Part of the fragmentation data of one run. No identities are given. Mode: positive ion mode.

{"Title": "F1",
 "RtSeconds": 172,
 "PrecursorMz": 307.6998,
 "MZ": [70.0720, 72.0872, 84.0490, 84.0867, 86.1025, 110.0763, 116.0761, 120.0846, 127.0923, 129.1072, 130.0675, 130.0913, 136.0813, 137.1116, 147.1150, 156.0793, 158.0968, 162.0588, 166.0623, 175.1228, 176.0858, 187.1482, 188.0758, 194.0965, 205.1757, 215.1452, 220.1822, 221.1050, 221.1693, 239.1182, 244.1681, 249.1021, 264.2097, 267.1115, 272.1754, 305.1617],
 "relInt": [19, 12, 13, 13, 56, 100, 14, 24, 15, 17, 12, 13, 16, 15, 11, 13, 19, 14, 12, 65, 20, 14, 12, 12, 13, 12, 14, 18, 27, 16, 11, 15, 36, 30, 39, 33]}

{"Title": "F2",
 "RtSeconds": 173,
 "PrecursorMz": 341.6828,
 "MZ": [70.0710, 83.0665, 84.0869, 86.1019, 93.0496, 102.0600, 110.0763, 111.0780, 116.0754, 120.0861, 122.0765, 129.1069, 136.0787, 141.0696, 141.1065, 147.1181, 155.1227, 156.0825, 159.0808, 162.0593, 166.0634, 207.0937, 221.1065, 249.1032, 252.1099, 253.0962, 267.1141, 306.1242, 324.1337],
 "relInt": [5, 4, 6, 26, 4, 7, 100, 6, 6, 6, 5, 5, 4, 5, 5, 4, 5, 8, 6, 44, 5, 5, 8, 10, 7, 6, 7, 15, 14]}

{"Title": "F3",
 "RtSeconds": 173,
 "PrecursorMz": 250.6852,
 "MZ": [70.0722, 72.0856, 84.0510, 84.0854, 86.1020, 103.0579, 110.0768, 112.0892, 116.0755, 119.0548, 120.0860, 121.0863, 130.0701, 130.0934, 132.0868, 137.0620, 147.0506, 147.0986, 147.1185, 149.1125, 150.1213, 151.1263, 156.1177, 158.0934, 162.0629, 166.1014, 170.1232, 175.1240, 193.1120, 198.9335, 203.1581, 216.9439, 234.9538, 236.0283, 239.1151, 249.1635],
 "relInt": [7, 7, 6, 8, 42, 15, 53, 6, 15, 6, 45, 5, 8, 9, 6, 5, 5, 6, 9, 10, 6, 15, 5, 7, 8, 21, 6, 23, 5, 6, 6, 5, 23, 6, 6, 100]}

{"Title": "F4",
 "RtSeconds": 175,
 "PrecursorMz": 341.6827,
 "MZ": [70.0724, 72.0870, 84.0485, 84.0872, 86.1021, 102.0603, 110.0759, 111.0793, 112.0930, 116.0756, 120.0851, 127.0911, 129.1064, 130.0701, 130.0917, 132.0834, 136.0802, 137.0656, 141.1062, 143.1213, 147.1172, 155.1208, 156.0814, 159.0975, 162.0582, 169.1005, 175.1216, 186.1274, 187.0880, 201.1270, 207.0893, 221.1049, 252.1147, 253.0940, 267.1117, 324.1346],
 "relInt": [14, 8, 7, 20, 33, 11, 100, 11, 8, 13, 18, 12, 15, 8, 12, 10, 33, 8, 19, 11, 19, 10, 9, 18, 37, 16, 13, 24, 7, 11, 7, 10, 13, 11, 8, 17]}

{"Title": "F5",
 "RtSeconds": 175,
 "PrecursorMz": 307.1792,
 "MZ": [70.0719, 72.0877, 84.0491, 84.0862, 86.1013, 100.0275, 107.0543, 110.0764, 112.0922, 116.0766, 120.0860, 128.0741, 129.1060, 130.0700, 130.0909, 136.0799, 137.0642, 146.0322, 146.0673, 147.1153, 156.0814, 158.0959, 159.0954, 162.0596, 170.0646, 170.1016, 175.1244, 203.0377, 220.1845, 221.0476, 249.1044, 264.2073, 267.1113, 272.1750, 305.1641, 307.1791],
 "relInt": [100, 11, 10, 14, 24, 11, 8, 44, 82, 8, 23, 20, 10, 16, 20, 16, 43, 10, 8, 11, 15, 11, 13, 15, 8, 9, 24, 19, 9, 16, 8, 8, 9, 17, 14, 24]}

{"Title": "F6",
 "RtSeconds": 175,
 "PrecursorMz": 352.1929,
 "MZ": [70.0711, 84.0862, 86.1018, 107.0527, 110.0758, 116.0779, 120.0862, 129.1068, 130.0704, 130.0899, 136.0813, 141.1052, 143.1212, 147.1167, 150.0617, 155.0832, 156.1051, 159.0905, 165.0593, 170.0631, 173.1308, 175.1228, 176.0745, 182.0843, 187.1492, 193.0985, 201.1275, 204.1365, 206.1209, 207.1171, 215.1398, 239.1044, 248.1431, 249.1232, 301.1880, 350.2084],
 "relInt": [17, 32, 100, 13, 28, 16, 21, 81, 14, 32, 61, 16, 12, 20, 23, 11, 17, 14, 26, 16, 12, 21, 24, 30, 29, 22, 34, 18, 34, 11, 21, 17, 68, 18, 15, 13]}

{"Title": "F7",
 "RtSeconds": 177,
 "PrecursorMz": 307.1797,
 "MZ": [70.0713, 71.0763, 84.0849, 86.1007, 110.0760, 111.0778, 112.0920, 116.0732, 119.0515, 120.0855, 129.1073, 130.0697, 130.0918, 136.0812, 137.0634, 137.1118, 138.0640, 146.0652, 147.1161, 155.0836, 156.0826, 158.0968, 159.0961, 166.0669, 170.1011, 173.1309, 175.1238, 176.0837, 201.1265, 203.0398, 204.0440, 221.0435, 234.1312, 249.1025, 305.1610, 307.1803],
 "relInt": [100, 10, 14, 18, 51, 8, 61, 10, 9, 21, 12, 10, 25, 19, 28, 9, 8, 14, 8, 8, 14, 15, 21, 8, 7, 12, 16, 8, 8, 10, 9, 11, 8, 8, 12, 15]}

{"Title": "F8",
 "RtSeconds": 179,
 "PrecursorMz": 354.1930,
 "MZ": [84.0869, 86.1022, 110.0768, 120.0858, 121.0883, 129.1069, 130.0914, 136.0799, 143.0489, 143.1217, 146.0639, 147.1180, 159.0981, 167.0753, 184.0755, 185.0595, 191.1215, 201.1269, 202.0869, 230.0815, 260.1996, 280.1590, 308.2003],
 "relInt": [9, 19, 11, 100, 9, 12, 18, 17, 5, 8, 7, 18, 4, 16, 6, 6, 13, 9, 7, 11, 9, 8, 5]}

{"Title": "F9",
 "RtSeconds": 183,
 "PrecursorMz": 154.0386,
 "MZ": [102.0502, 104.0553, 105.0501, 113.9728, 128.0533, 129.0612, 130.0682, 132.0493, 133.0571, 144.0490, 145.0580, 146.0640, 147.0670],
 "relInt": [8, 10, 5, 4, 68, 100, 24, 34, 11, 10, 9, 40, 5]}

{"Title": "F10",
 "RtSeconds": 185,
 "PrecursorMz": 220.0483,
 "MZ": [77.0463, 103.0591, 107.0549, 110.0763, 117.0639, 118.0686, 120.0851, 121.0684, 128.0542, 129.0546, 130.0702, 132.0488, 145.0580, 146.0645, 147.0674, 156.0577, 174.0266, 184.0116, 186.0268, 200.0015, 202.0212, 203.0232, 204.0386],
 "relInt": [4, 6, 35, 8, 6, 8, 5, 9, 47, 5, 15, 13, 5, 100, 9, 6, 9, 40, 19, 4, 54, 5, 9]}

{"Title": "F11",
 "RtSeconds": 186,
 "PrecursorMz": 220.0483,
 "MZ": [103.0603, 105.0520, 105.0769, 107.0541, 110.0771, 117.0617, 118.0698, 120.0862, 121.0682, 128.0547, 129.0593, 130.0684, 132.0477, 145.0574, 146.0648, 147.0671, 156.0616, 160.0252, 162.0587, 174.0237, 184.0111, 186.0278, 202.0221, 203.0241, 204.0395, 205.0226, 217.9974],
 "relInt": [7, 4, 6, 35, 10, 5, 8, 10, 7, 64, 12, 5, 11, 4, 100, 11, 9, 6, 8, 8, 36, 14, 61, 4, 8, 4, 4]}

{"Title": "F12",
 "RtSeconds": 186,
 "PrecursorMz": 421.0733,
 "MZ": [70.0706, 72.0873, 84.0869, 86.1030, 110.0779, 120.0850, 130.0916, 136.0804, 146.0639, 147.1196, 155.1227, 159.0837, 159.0969, 173.1315, 186.0270, 202.0231, 203.1242, 204.0395, 220.0315, 222.0471, 230.0163, 238.0424, 240.0562, 247.1125, 248.0264, 249.0304, 257.0319, 258.1889, 263.1427, 266.0370, 267.0385, 276.1974, 284.0471, 321.2216, 339.2305, 421.0737],
 "relInt": [9, 7, 7, 22, 16, 15, 14, 46, 17, 7, 11, 7, 8, 14, 24, 12, 9, 16, 16, 16, 56, 13, 15, 10, 100, 9, 7, 7, 12, 100, 12, 21, 8, 9, 28, 14]}

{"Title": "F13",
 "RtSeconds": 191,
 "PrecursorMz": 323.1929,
 "MZ": [70.0720, 72.0874, 84.0499, 84.0861, 86.1020, 107.0540, 110.0744, 120.0854, 121.0882, 129.1069, 130.0697, 130.0908, 132.0853, 136.0807, 138.0583, 143.1212, 144.0852, 147.1171, 156.0820, 158.0951, 159.0963, 160.1000, 164.1103, 166.0551, 166.0918, 168.0811, 170.0657, 187.0898, 200.1472, 225.1068, 253.0981, 255.1521, 260.1990, 269.1451, 270.1281, 272.1791],
 "relInt": [14, 12, 19, 48, 34, 16, 27, 81, 12, 70, 59, 49, 36, 19, 12, 12, 19, 56, 21, 11, 100, 12, 44, 17, 18, 11, 22, 27, 16, 32, 12, 12, 18, 23, 36, 14]}

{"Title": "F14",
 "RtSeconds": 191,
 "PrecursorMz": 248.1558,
 "MZ": [84.0862, 91.0600, 103.0596, 104.0669, 107.0543, 112.1174, 113.0760, 119.0538, 120.0618, 129.1433, 131.0541, 155.1227, 163.0441, 179.0895, 182.0770, 197.1011, 207.0841, 210.0713, 211.0778, 225.0948, 226.0982, 229.2066],
 "relInt": [12, 9, 7, 5, 16, 23, 10, 8, 7, 5, 10, 62, 4, 7, 7, 4, 5, 14, 6, 100, 14, 5]}

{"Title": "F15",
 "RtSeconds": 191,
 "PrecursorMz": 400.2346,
 "MZ": [70.0709, 72.0875, 84.0506, 84.0867, 86.1018, 87.0615, 110.0763, 120.0853, 121.0894, 129.1071, 130.1106, 136.0807, 141.1051, 143.1210, 144.1072, 146.0639, 147.1190, 156.0813, 158.0941, 159.0963, 166.0625, 169.1023, 173.1315, 183.1533, 185.1700, 187.1111, 187.1503, 188.0758, 191.1234, 201.1297, 215.1031, 215.1438, 229.1234, 240.1367, 271.1100, 398.2279],
 "relInt": [12, 31, 9, 32, 48, 8, 23, 100, 14, 82, 11, 43, 9, 15, 15, 8, 16, 12, 9, 15, 10, 16, 14, 9, 9, 14, 12, 15, 17, 72, 9, 47, 16, 35, 9, 9]}

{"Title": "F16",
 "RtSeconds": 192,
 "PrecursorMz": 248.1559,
 "MZ": [84.0865, 91.0596, 103.0591, 104.0672, 107.0544, 112.1173, 113.0762, 119.0540, 120.0617, 129.1437, 131.0542, 155.1225, 156.1260, 179.0884, 182.0764, 197.1000, 207.0845, 210.0713, 211.0766, 225.0948, 226.0981],
 "relInt": [14, 10, 6, 5, 13, 24, 12, 9, 9, 5, 11, 64, 5, 6, 7, 5, 5, 16, 5, 100, 13]}

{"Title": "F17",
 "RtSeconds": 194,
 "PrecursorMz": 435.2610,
 "MZ": [70.0712, 72.0874, 84.0864, 86.1019, 110.0769, 120.0851, 129.1062, 130.0910, 132.1064, 136.0809, 141.1072, 147.1171, 149.0647, 150.0657, 156.0827, 159.0956, 169.1008, 173.1320, 185.1690, 187.1491, 199.1119, 204.1373, 205.0205, 215.1421, 223.0299, 227.1059, 228.1096, 241.0407, 244.1342, 283.1450, 301.1521, 318.1805, 319.1822, 329.1809, 329.6822, 431.2632],
 "relInt": [37, 32, 28, 95, 23, 52, 55, 27, 18, 35, 20, 23, 15, 15, 19, 35, 18, 42, 100, 15, 83, 58, 14, 32, 29, 72, 15, 22, 17, 15, 31, 45, 18, 24, 14, 20]}

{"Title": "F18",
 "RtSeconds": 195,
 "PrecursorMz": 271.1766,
 "MZ": [84.0873, 103.0583, 107.0542, 108.0574, 112.1170, 113.0761, 119.0547, 121.0698, 129.1436, 133.0693, 134.0780, 135.0492, 148.0561, 149.0647, 150.0719, 151.0787, 155.1228, 156.1270, 163.0789, 165.0954, 187.0105, 191.0750, 192.0778, 205.0208, 206.1216, 211.0397, 223.0316, 241.0420],
 "relInt": [15, 4, 100, 8, 34, 12, 4, 24, 7, 4, 5, 15, 9, 9, 50, 8, 47, 4, 16, 20, 7, 39, 4, 12, 12, 4, 19, 8]}

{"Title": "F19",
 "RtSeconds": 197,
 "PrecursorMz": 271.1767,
 "MZ": [84.0860, 107.0541, 108.0579, 110.0768, 112.1173, 113.0755, 119.0544, 120.0848, 121.0700, 129.1432, 132.0619, 133.0699, 135.0497, 148.0564, 149.0642, 150.0723, 151.0769, 155.1223, 163.0790, 165.0950, 187.0106, 187.0405, 191.0743, 192.0781, 197.1337, 205.0213, 206.1226, 209.0431, 211.0399, 223.0314, 229.2076, 241.0415],
 "relInt": [17, 100, 11, 5, 36, 11, 4, 6, 17, 7, 6, 4, 16, 5, 6, 49, 9, 52, 23, 21, 7, 5, 43, 4, 5, 12, 8, 4, 7, 11, 6, 11]}

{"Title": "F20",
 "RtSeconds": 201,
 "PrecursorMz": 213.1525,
 "MZ": [79.0593, 84.9652, 91.0599, 93.0751, 105.0499, 105.0753, 107.0540, 107.0914, 133.1050, 135.1213, 136.1251, 149.1358, 151.1154],
 "relInt": [21, 9, 12, 21, 7, 6, 4, 17, 12, 100, 7, 5, 6]}

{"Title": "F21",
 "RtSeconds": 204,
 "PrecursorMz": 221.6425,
 "MZ": [107.0541, 116.0539, 134.0641, 144.0482, 148.0449, 162.0590, 163.0620, 206.1213],
 "relInt": [74, 11, 14, 26, 6, 100, 11, 20]}

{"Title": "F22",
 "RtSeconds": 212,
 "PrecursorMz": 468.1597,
 "MZ": [72.0872, 84.0855, 86.1013, 107.0537, 110.0758, 120.0850, 130.0686, 132.0858, 136.0808, 137.0643, 147.0481, 149.0655, 159.0959, 177.0589, 179.0745, 206.1215, 207.1234, 236.1318, 250.1481, 276.2087, 277.1951, 279.1731, 294.2209, 306.2208, 307.2050, 324.2321, 455.2555, 468.1599],
 "relInt": [3, 4, 9, 8, 5, 10, 5, 3, 6, 14, 6, 3, 8, 9, 4, 73, 3, 33, 11, 4, 5, 4, 7, 4, 8, 7, 32, 100]}

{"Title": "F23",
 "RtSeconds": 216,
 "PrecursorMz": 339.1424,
 "MZ": [70.0713, 84.0871, 86.1020, 100.0445, 110.0777, 116.0753, 120.0856, 121.0891, 132.0863, 136.0791, 143.1225, 154.0206, 170.0718, 171.0829, 172.0334, 177.0832, 179.0779, 183.0844, 187.0807, 190.0420, 205.0905, 208.0520, 208.0903, 228.1059, 236.1028, 242.0903, 244.1009, 245.1103, 251.1080, 253.1046, 254.1146, 257.1078, 266.1071, 274.1151, 319.1018, 329.0836],
 "relInt": [29, 12, 51, 21, 10, 43, 100, 28, 10, 12, 16, 13, 10, 19, 30, 10, 11, 11, 10, 13, 17, 12, 10, 27, 15, 12, 16, 47, 25, 19, 41, 14, 11, 16, 18, 13]}

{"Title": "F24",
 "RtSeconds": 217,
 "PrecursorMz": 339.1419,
 "MZ": [70.0715, 86.1018, 100.0437, 107.0543, 110.0765, 116.0758, 120.0856, 121.0884, 136.0804, 143.1227, 147.1169, 154.0222, 156.0732, 171.0840, 172.0327, 179.0779, 187.0804, 190.0417, 192.0847, 205.0897, 208.0560, 217.0890, 222.1054, 228.1055, 235.0939, 236.1017, 244.1025, 245.1094, 251.1099, 254.1143, 257.1098, 271.0994, 295.0984, 319.1036, 325.1128, 329.0806],
 "relInt": [25, 45, 14, 11, 19, 45, 100, 31, 15, 28, 13, 15, 14, 14, 39, 11, 11, 13, 11, 10, 15, 10, 13, 41, 9, 21, 30, 59, 19, 26, 20, 9, 11, 14, 9, 12]}

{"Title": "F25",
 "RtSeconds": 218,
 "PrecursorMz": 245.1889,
 "MZ": [69.0763, 79.0589, 86.1023, 107.0907, 110.0766, 111.0854, 121.1059, 133.1059, 163.1542],
 "relInt": [11, 5, 100, 17, 6, 4, 7, 4, 12]}

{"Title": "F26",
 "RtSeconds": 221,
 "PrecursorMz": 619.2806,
 "MZ": [70.0728, 86.1019, 116.0758, 120.0848, 132.1046, 136.0803, 156.0818, 159.0950, 173.1330, 183.1163, 197.1325, 200.1401, 201.1272, 202.1307, 214.1228, 215.1420, 226.1207, 229.1239, 251.1335, 263.1418, 265.1569, 274.1237, 279.1382, 295.1685, 302.1125, 313.1805, 323.1672, 399.2048, 416.2288, 417.2282, 422.2378, 540.0066, 577.3122, 578.3114, 579.2932, 580.3026],
 "relInt": [10, 25, 17, 30, 10, 28, 11, 35, 45, 16, 10, 11, 100, 15, 11, 10, 10, 19, 10, 46, 13, 18, 11, 15, 11, 12, 21, 16, 34, 12, 10, 15, 30, 13, 29, 10]}

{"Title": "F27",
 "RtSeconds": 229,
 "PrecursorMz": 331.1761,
 "MZ": [86.1018, 110.0745, 120.0857, 159.1197, 241.2008, 259.1553, 260.1590, 269.1978, 273.1704, 331.1762],
 "relInt": [5, 4, 3, 4, 4, 86, 15, 5, 8, 100]}

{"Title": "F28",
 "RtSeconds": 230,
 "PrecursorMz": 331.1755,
 "MZ": [81.0765, 86.1024, 93.0519, 107.0535, 107.0888, 110.0752, 120.0858, 123.0845, 130.0711, 137.0658, 146.0662, 146.1233, 147.1196, 158.0979, 161.1369, 175.1207, 176.0880, 181.0608, 201.1311, 209.1429, 215.0449, 223.0794, 225.0874, 246.1125, 259.1565, 260.1570, 273.1689, 280.0526, 288.0903, 331.1755],
 "relInt": [4, 16, 4, 4, 4, 10, 25, 5, 7, 5, 4, 4, 5, 5, 6, 5, 5, 5, 4, 7, 4, 4, 5, 4, 67, 8, 7, 4, 5, 100]}

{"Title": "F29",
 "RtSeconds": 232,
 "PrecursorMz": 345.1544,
 "MZ": [84.0844, 86.1021, 93.0757, 103.0600, 110.0749, 112.0909, 116.0758, 120.0865, 130.0696, 130.0915, 135.0815, 143.0761, 144.0863, 147.1192, 156.0819, 157.1133, 159.0968, 159.1260, 187.0885, 208.0676, 228.0513, 254.1108, 262.1508, 273.1315, 274.1376, 281.0997, 287.1463, 291.0781, 292.0885, 295.1329, 299.1053, 309.0865, 310.1014, 319.1013, 327.1022, 345.1547],
 "relInt": [6, 13, 6, 6, 11, 6, 7, 15, 8, 6, 10, 6, 9, 7, 6, 6, 7, 7, 8, 8, 6, 6, 6, 90, 15, 9, 18, 6, 6, 7, 8, 7, 6, 7, 9, 100]}

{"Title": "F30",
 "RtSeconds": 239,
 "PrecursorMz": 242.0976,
 "MZ": [94.0466, 107.0542, 119.0897, 122.0420, 137.0644, 138.0673, 159.1214, 160.9961, 179.0059, 180.0108, 192.0143, 197.0167, 211.0319, 211.0788, 215.0282, 229.0901, 238.0183],
 "relInt": [6, 8, 5, 16, 100, 6, 4, 44, 47, 4, 5, 30, 5, 11, 9, 5, 4]}

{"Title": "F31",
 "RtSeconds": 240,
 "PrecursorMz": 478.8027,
 "MZ": [72.0870, 84.0864, 86.1019, 110.0762, 116.0760, 120.0852, 129.1078, 130.0909, 136.0815, 147.1175, 156.0825, 159.0952, 166.0911, 173.1312, 178.1373, 185.1687, 187.1485, 201.1273, 213.1647, 215.1436, 223.1595, 224.1589, 231.1171, 233.1682, 246.1843, 249.1253, 251.1536, 252.1571, 261.1624, 263.1435, 265.1578, 330.1851, 344.1991, 362.2091, 380.2117, 398.2228],
 "relInt": [13, 18, 46, 98, 18, 70, 15, 30, 31, 44, 9, 9, 10, 13, 29, 33, 48, 14, 18, 10, 100, 15, 13, 15, 19, 13, 74, 15, 11, 14, 9, 17, 9, 14, 39, 21]}

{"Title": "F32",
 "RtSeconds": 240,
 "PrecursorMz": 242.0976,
 "MZ": [94.0459, 105.0734, 107.0538, 110.0746, 119.0906, 122.0415, 137.0641, 138.0686, 140.0425, 150.0708, 155.0515, 156.0826, 159.1226, 160.9955, 162.0025, 165.0458, 172.0934, 179.0062, 180.0095, 181.0938, 185.0676, 187.0765, 191.0800, 193.0675, 197.0167, 198.0673, 205.0882, 210.0256, 211.0803, 215.0269, 229.0909, 242.0972],
 "relInt": [9, 8, 7, 7, 11, 16, 100, 19, 4, 13, 6, 6, 7, 44, 7, 7, 8, 50, 7, 5, 5, 6, 5, 4, 32, 10, 5, 8, 15, 8, 7, 6]}

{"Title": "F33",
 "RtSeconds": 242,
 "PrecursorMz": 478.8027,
 "MZ": [70.0725, 72.0876, 84.0869, 86.1024, 110.0764, 116.0753, 120.0857, 129.1090, 130.0541, 130.0915, 136.0795, 147.1172, 159.0967, 171.1522, 173.1342, 178.1370, 185.1689, 187.1492, 199.1471, 201.1261, 207.1165, 213.1643, 215.1432, 223.1587, 231.1164, 233.1710, 246.1847, 251.1545, 261.1620, 263.1421, 279.1756, 344.1995, 362.2112, 380.2117, 398.2227, 464.3161],
 "relInt": [9, 20, 12, 49, 100, 11, 83, 16, 18, 28, 16, 35, 15, 15, 41, 19, 44, 33, 12, 26, 9, 29, 17, 58, 11, 13, 11, 67, 22, 16, 17, 12, 10, 19, 12, 28]}

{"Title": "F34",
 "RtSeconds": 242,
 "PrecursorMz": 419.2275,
 "MZ": [120.0850, 159.0959, 170.0632, 347.2066, 348.2092, 419.2270],
 "relInt": [5, 11, 5, 100, 15, 96]}

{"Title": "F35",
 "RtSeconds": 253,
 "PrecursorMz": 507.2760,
 "MZ": [85.0341, 86.1011, 116.0760, 119.0916, 120.0852, 123.0848, 125.1009, 126.0270, 133.1059, 136.0804, 137.1009, 144.1049, 159.0941, 175.1526, 180.1065, 185.1364, 203.1476, 213.1628, 214.1673, 221.1567, 222.1617, 241.1556, 263.1444, 264.1443, 295.1913, 323.1872, 346.1710, 381.2801, 382.2603, 383.2637, 387.2091, 435.2592, 436.2588, 505.2352, 505.2978, 507.2768],
 "relInt": [14, 6, 7, 10, 9, 6, 3, 25, 4, 3, 8, 9, 3, 9, 3, 8, 18, 12, 6, 24, 4, 3, 5, 3, 3, 8, 4, 10, 55, 15, 4, 30, 7, 3, 3, 100]}

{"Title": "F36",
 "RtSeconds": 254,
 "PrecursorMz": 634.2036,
 "MZ": [534.2210, 535.2256, 536.2368, 537.2397, 538.2360, 554.2481],
 "relInt": [14, 5, 100, 33, 8, 5]}

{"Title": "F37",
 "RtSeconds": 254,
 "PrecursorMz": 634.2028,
 "MZ": [518.2261, 534.2198, 535.2259, 536.2366, 537.2398, 538.2379, 554.2486],
 "relInt": [5, 13, 4, 100, 32, 9, 5]}

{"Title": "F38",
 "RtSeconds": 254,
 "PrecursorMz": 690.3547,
 "MZ": [86.1022, 110.0761, 120.0855, 183.1533, 185.1688, 195.0913, 199.1842, 200.1886, 211.1488, 213.1639, 227.1064, 227.1790, 228.1830, 233.1534, 239.1173, 270.1851, 301.2293, 304.1693, 312.1937, 318.1831, 326.2454, 383.2675, 386.1854, 389.2581, 404.1978, 425.6945, 426.1941, 443.2050, 443.2904, 461.2166, 536.2404, 552.2053, 556.2517, 584.2502, 624.2794, 685.2905],
 "relInt": [28, 11, 31, 11, 5, 10, 100, 12, 8, 6, 11, 64, 9, 7, 10, 11, 6, 10, 6, 6, 7, 10, 12, 5, 14, 10, 5, 7, 13, 11, 7, 6, 10, 7, 11, 5]}

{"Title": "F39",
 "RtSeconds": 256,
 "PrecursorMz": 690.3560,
 "MZ": [70.0716, 86.1019, 110.0770, 120.0860, 183.1535, 184.1574, 185.1696, 195.0915, 199.1845, 200.1882, 211.1476, 212.1517, 215.1425, 217.1389, 227.1055, 227.1791, 228.1820, 233.1535, 245.1357, 296.1384, 304.1683, 312.1943, 342.1892, 383.2675, 386.1844, 404.1970, 425.6965, 426.1913, 443.2894, 444.2946, 461.2179, 536.2362, 552.2106, 556.2516, 584.2505, 624.2795],
 "relInt": [10, 43, 18, 31, 43, 7, 7, 13, 100, 15, 36, 6, 9, 17, 12, 56, 9, 19, 9, 8, 7, 14, 9, 7, 9, 15, 9, 7, 41, 13, 7, 15, 7, 11, 8, 7]}

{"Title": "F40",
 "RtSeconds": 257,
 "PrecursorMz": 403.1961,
 "MZ": [86.1014, 120.0855, 273.1729, 331.1758, 332.1806, 345.1881, 357.1563, 403.1967],
 "relInt": [4, 6, 12, 100, 15, 7, 5, 81]}

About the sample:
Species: Mus musculus
Mass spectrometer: impact
Study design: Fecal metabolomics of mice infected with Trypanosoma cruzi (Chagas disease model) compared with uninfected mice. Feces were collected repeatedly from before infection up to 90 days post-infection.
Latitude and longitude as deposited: 32.84 N, 117.26 W
Extract: 50% methanol
Time: day 28 post-infection
Infection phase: post
Health: healthy
Treatment: uninfected control
Method: LC-MS C18 positive ESI, maXis Impact
Material: feces
